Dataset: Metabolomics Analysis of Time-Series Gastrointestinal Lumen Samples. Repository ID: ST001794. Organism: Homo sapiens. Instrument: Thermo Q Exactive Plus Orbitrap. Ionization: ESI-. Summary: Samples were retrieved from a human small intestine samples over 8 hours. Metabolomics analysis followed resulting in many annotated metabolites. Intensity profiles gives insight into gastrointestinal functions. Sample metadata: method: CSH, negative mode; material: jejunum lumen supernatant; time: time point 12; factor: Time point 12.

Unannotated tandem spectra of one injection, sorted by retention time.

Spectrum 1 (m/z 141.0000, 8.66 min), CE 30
{"m_z": [94.1152, 117.2270], "height": [99, 100]}

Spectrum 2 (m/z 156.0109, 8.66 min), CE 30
{"m_z": [79.9795, 92.0490, 156.0109], "height": [4, 49, 100]}

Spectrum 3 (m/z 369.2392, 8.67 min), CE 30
{"m_z": [71.0397, 90.8947, 137.2874, 201.2297], "height": [62, 53, 58, 100]}

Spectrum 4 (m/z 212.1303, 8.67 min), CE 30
{"m_z": [92.0490, 134.0269, 136.0421, 140.9999, 146.0960, 148.1116, 156.0112], "height": [37, 7, 21, 33, 50, 100, 21]}

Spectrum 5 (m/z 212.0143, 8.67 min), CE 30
{"m_z": [92.0490, 134.0264, 136.0421, 141.0000, 146.0959, 148.1116, 156.0113], "height": [34, 7, 23, 33, 46, 100, 22]}

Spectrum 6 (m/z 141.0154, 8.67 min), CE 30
{"m_z": [86.8859, 98.0655], "height": [99, 100]}

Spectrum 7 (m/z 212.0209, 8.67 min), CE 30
{"m_z": [92.0490, 134.0265, 136.0423, 141.0000, 146.0960, 148.1116, 156.0110], "height": [35, 7, 24, 34, 48, 100, 23]}

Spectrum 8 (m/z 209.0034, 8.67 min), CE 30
{"m_z": [76.9682, 84.9889, 126.9996, 141.0156, 166.9833, 172.9580, 173.0938, 191.0554], "height": [4, 5, 100, 18, 5, 5, 4, 5]}

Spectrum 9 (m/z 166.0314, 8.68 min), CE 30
{"m_z": [148.0209], "height": [100]}

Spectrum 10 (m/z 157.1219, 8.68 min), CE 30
{"m_z": [75.0073, 89.0228, 93.0524, 98.9376, 113.0959, 113.9246, 157.1219], "height": [17, 5, 5, 17, 3, 77, 100]}

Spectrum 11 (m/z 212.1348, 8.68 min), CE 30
{"m_z": [92.0490, 134.0265, 136.0421, 141.0000, 146.0960, 148.1117, 156.0109, 212.1327], "height": [33, 6, 23, 34, 49, 100, 20, 7]}

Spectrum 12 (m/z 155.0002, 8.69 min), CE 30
{"m_z": [72.9916, 73.0276, 76.1671, 80.1514, 106.8352, 146.7048], "height": [100, 14, 12, 12, 12, 13]}

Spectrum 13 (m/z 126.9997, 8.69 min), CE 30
{"m_z": [84.0569, 93.7340, 95.5655, 107.7925], "height": [100, 83, 91, 84]}

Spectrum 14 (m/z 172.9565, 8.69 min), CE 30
{"m_z": [76.9684, 154.9458, 172.9565], "height": [2, 100, 21]}

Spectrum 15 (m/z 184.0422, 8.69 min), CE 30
{"m_z": [76.9685, 94.9788, 131.9393, 166.0314, 182.0263, 184.0421], "height": [7, 2, 1, 10, 2, 100]}

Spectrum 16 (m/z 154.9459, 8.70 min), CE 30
{"m_z": [72.9915, 73.0276, 82.1223, 154.9458], "height": [10, 2, 1, 100]}

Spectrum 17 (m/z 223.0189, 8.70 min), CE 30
{"m_z": [99.0049, 141.0154], "height": [3, 100]}

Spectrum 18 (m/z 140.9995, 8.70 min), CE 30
{"m_z": [81.0319, 115.2611], "height": [100, 81]}

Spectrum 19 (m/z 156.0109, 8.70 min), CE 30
{"m_z": [78.9718, 79.9796, 92.0490, 156.0110], "height": [3, 4, 46, 100]}

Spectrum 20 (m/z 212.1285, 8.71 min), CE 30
{"m_z": [92.0490, 136.0422, 140.9999, 146.0958, 148.1116, 156.0111], "height": [33, 24, 39, 50, 100, 22]}

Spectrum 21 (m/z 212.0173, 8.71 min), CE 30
{"m_z": [92.0490, 134.0267, 136.0421, 140.9999, 146.0960, 148.1116, 156.0109], "height": [29, 7, 24, 38, 49, 100, 23]}

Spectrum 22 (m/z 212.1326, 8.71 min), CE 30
{"m_z": [92.0489, 134.0267, 136.0422, 140.9999, 146.0960, 148.1116, 156.0110], "height": [33, 6, 25, 36, 46, 100, 21]}

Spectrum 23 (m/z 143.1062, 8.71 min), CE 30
{"m_z": [83.1288, 83.6752, 102.8197, 116.0245, 143.1065], "height": [19, 20, 18, 21, 100]}

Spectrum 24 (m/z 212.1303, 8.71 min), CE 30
{"m_z": [92.0490, 134.0265, 136.0421, 141.0000, 146.0959, 148.1116, 156.0109], "height": [35, 6, 24, 37, 56, 100, 23]}

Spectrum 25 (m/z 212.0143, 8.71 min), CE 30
{"m_z": [92.0490, 134.0264, 136.0421, 140.9999, 146.0959, 148.1117, 156.0109, 212.0132], "height": [32, 5, 26, 36, 53, 100, 24, 7]}

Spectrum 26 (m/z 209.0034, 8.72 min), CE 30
{"m_z": [126.9996, 141.0153, 166.9830, 203.2562], "height": [100, 24, 5, 7]}

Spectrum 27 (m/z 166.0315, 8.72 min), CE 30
{"m_z": [107.9671, 129.7871, 145.6627], "height": [100, 87, 87]}

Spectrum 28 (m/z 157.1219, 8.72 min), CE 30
{"m_z": [75.0071, 89.0229, 93.0526, 98.9375, 113.0956, 113.9247, 114.9319, 147.1315, 157.1219], "height": [21, 4, 5, 24, 3, 86, 2, 2, 100]}

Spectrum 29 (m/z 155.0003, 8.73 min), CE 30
{"m_z": [72.9916, 116.8733, 133.1553], "height": [100, 9, 9]}

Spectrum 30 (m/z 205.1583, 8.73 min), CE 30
{"m_z": [162.8924, 205.1584], "height": [3, 100]}

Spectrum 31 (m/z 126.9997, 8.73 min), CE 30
{"m_z": [80.6458], "height": [100]}

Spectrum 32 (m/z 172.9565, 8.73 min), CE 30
{"m_z": [154.9458, 172.9565], "height": [100, 20]}

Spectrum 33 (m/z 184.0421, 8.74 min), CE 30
{"m_z": [73.0332, 76.9685, 82.9907, 94.9790, 129.0022, 154.8370, 166.0316, 182.0260, 184.0421], "height": [1, 6, 1, 4, 1, 1, 12, 2, 100]}

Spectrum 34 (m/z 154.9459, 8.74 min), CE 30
{"m_z": [72.9915, 73.0280, 87.0073, 154.9458], "height": [9, 1, 2, 100]}

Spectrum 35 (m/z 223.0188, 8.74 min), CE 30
{"m_z": [99.0048, 141.0154, 141.0512], "height": [2, 100, 2]}

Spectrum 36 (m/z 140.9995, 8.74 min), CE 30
{"m_z": [79.4425, 89.9329], "height": [78, 100]}

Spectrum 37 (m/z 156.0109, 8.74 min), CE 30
{"m_z": [78.9715, 79.9796, 92.0490, 156.0110], "height": [1, 3, 49, 100]}

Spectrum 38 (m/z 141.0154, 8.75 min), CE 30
{"m_z": [73.8198, 84.9006], "height": [95, 100]}

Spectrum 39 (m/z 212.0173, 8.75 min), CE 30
{"m_z": [92.0490, 134.0264, 136.0425, 141.0000, 146.0960, 148.1116, 156.0109], "height": [33, 6, 24, 37, 51, 100, 20]}

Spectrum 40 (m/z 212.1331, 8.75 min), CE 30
{"m_z": [92.0490, 134.0266, 136.0422, 140.9999, 146.0960, 148.1116, 156.0109, 212.1350], "height": [35, 5, 22, 32, 42, 100, 20, 7]}

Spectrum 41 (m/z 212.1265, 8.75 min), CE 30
{"m_z": [92.0490, 134.0267, 136.0422, 141.0000, 146.0960, 148.1116, 156.0110], "height": [32, 6, 23, 33, 50, 100, 21]}

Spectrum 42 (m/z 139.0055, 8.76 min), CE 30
{"m_z": [96.9585, 139.0060], "height": [100, 28]}

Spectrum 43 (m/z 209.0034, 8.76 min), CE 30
{"m_z": [76.9684, 126.9997, 141.0156, 171.2014, 191.0546, 201.1994], "height": [5, 100, 15, 4, 5, 5]}

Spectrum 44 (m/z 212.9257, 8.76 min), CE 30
{"m_z": [92.0490, 93.0523, 136.0424, 137.0451, 141.0000, 142.0034, 147.0995, 148.1119, 149.1151, 156.0107, 157.0142], "height": [17, 21, 16, 9, 15, 21, 52, 10, 100, 10, 14]}

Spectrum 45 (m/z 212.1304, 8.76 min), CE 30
{"m_z": [92.0490, 134.0263, 136.0422, 140.9999, 146.0959, 148.1116, 156.0108], "height": [29, 8, 22, 32, 48, 100, 22]}

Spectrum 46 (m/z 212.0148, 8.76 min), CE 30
{"m_z": [92.0489, 134.0266, 136.0420, 140.9999, 146.0959, 148.1116, 156.0109], "height": [30, 5, 24, 33, 43, 100, 20]}

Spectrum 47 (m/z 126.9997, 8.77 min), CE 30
{"m_z": [83.0858, 98.0750], "height": [92, 100]}

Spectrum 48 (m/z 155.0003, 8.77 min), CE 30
{"m_z": [72.9915, 110.0120], "height": [100, 9]}

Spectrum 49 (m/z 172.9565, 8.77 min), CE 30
{"m_z": [76.9684, 154.9458, 172.9565], "height": [2, 100, 20]}

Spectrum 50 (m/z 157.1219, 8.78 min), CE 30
{"m_z": [75.0074, 77.0039, 89.0228, 93.0522, 98.9378, 113.9247, 157.1218], "height": [20, 3, 6, 5, 23, 100, 96]}

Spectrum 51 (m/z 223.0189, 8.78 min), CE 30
{"m_z": [99.0048, 141.0153], "height": [5, 100]}

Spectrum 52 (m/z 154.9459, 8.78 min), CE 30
{"m_z": [72.9916, 73.0280, 91.6311, 103.6228, 122.6425, 154.9458], "height": [12, 1, 1, 1, 1, 100]}

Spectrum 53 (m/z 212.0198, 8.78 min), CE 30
{"m_z": [92.0489, 136.0421, 140.9999, 146.0960, 148.1116, 156.0108], "height": [33, 23, 33, 47, 100, 22]}

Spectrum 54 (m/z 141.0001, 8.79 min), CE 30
{"m_z": [81.6196, 92.9246, 100.6085, 107.4709], "height": [80, 78, 100, 89]}

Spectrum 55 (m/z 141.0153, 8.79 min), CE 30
{"m_z": [75.3642, 81.7989, 85.5104], "height": [76, 71, 100]}

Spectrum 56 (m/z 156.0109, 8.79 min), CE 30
{"m_z": [78.9719, 79.9794, 92.0490, 156.0110], "height": [1, 2, 45, 100]}

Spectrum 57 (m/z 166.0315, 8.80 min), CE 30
{"m_z": [70.2727, 87.3885, 96.3523, 139.1510, 148.0201, 149.0343, 152.4070], "height": [85, 86, 84, 84, 100, 97, 98]}

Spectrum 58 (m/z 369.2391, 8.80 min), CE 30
{"m_z": [73.7876, 93.5591, 201.4699, 222.8233, 324.6217], "height": [45, 49, 100, 53, 56]}

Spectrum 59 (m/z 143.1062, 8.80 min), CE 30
{"m_z": [89.5551, 123.3629, 143.1066], "height": [19, 22, 100]}

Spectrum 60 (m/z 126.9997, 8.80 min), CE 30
{"m_z": [76.5671, 80.8007], "height": [93, 100]}
